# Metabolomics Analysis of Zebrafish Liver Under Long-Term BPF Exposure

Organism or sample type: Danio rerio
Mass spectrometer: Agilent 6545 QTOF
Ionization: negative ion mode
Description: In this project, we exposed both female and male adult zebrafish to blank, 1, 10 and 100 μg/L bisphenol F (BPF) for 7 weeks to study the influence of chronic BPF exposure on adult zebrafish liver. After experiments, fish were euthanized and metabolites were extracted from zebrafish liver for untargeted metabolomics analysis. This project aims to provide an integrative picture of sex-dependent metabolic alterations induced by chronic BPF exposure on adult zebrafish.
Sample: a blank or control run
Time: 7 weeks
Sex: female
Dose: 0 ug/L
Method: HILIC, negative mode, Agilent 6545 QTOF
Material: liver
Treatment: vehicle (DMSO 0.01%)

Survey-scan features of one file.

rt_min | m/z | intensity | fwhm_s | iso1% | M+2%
1.81 | 529.3 | 1.3e3 | 6 | - | -
1.81 | 183.0 | 1.1e3 | 15 | - | -
1.81 | 242.0 | 5.9e2 | 4 | - | -
1.82 | 584.4 | 3.9e3 | 4 | - | -
1.82 | 628.3 | 1.1e3 | 4 | - | -
1.84 | 556.3 | 5.1e4 | 4 | 18 | -
1.84 | 480.3 | 8.9e3 | 4 | - | -
1.84 | 316.3 | 7.4e3 | 4 | - | -
1.84 | 452.3 | 7.2e3 | 3 | - | -
1.84 | 619.3 | 4.4e3 | 3 | - | -
1.84 | 237.1 | 4.4e3 | 5 | 13 | 12
1.84 | 540.3 | 3.3e3 | 4 | - | -
1.84 | 129.0 | 3.2e3 | 4 | - | -
1.84 | 582.3 | 3.0e3 | 4 | - | -
1.84 | 524.3 | 2.8e3 | 4 | - | -
1.84 | 241.1 | 5.5e2 | 4 | - | -
1.84 | 362.4 | 5.1e2 | 7 | - | -
1.86 | 514.3 | 5.6e4 | 4 | 20 | 4
1.86 | 121.0 | 1.1e4 | 4 | - | -
1.86 | 91.0 | 9.1e3 | 129 | 6 | -
1.86 | 547.3 | 3.6e3 | 5 | 24 | -
1.86 | 599.3 | 2.3e3 | 4 | - | -
1.86 | 101.1 | 2.1e3 | 4 | - | -
1.86 | 597.3 | 1.8e3 | 4 | - | -
1.86 | 571.3 | 1.2e3 | 4 | - | -
1.86 | 115.1 | 1.0e3 | 14 | - | -
1.86 | 305.1 | 8.6e2 | 4 | - | -
1.86 | 85.0 | 5.5e2 | 5 | - | -
1.86 | 123.9 | 5.2e2 | 58 | - | -
1.87 | 143.1 | 4.5e2 | 28 | - | -
1.89 | 97.0 | 8.0e2 | 54 | - | -
1.89 | 157.1 | 5.6e2 | 17 | - | -
1.91 | 275.6 | 2.3e3 | 5 | - | -
1.91 | 276.1 | 6.2e2 | 5 | - | -
1.92 | 87.0 | 4.9e2 | 12 | - | -
1.94 | 556.4 | 2.3e3 | 7 | 32 | -
1.94 | 730.3 | 8.4e2 | 7 | 57 | -
1.96 | 101.1 | 4.8e2 | 5 | - | -
1.97 | 134.0 | 1.5e3 | 8 | - | -
1.99 | 95.0 | 1.8e4 | 160 | - | -
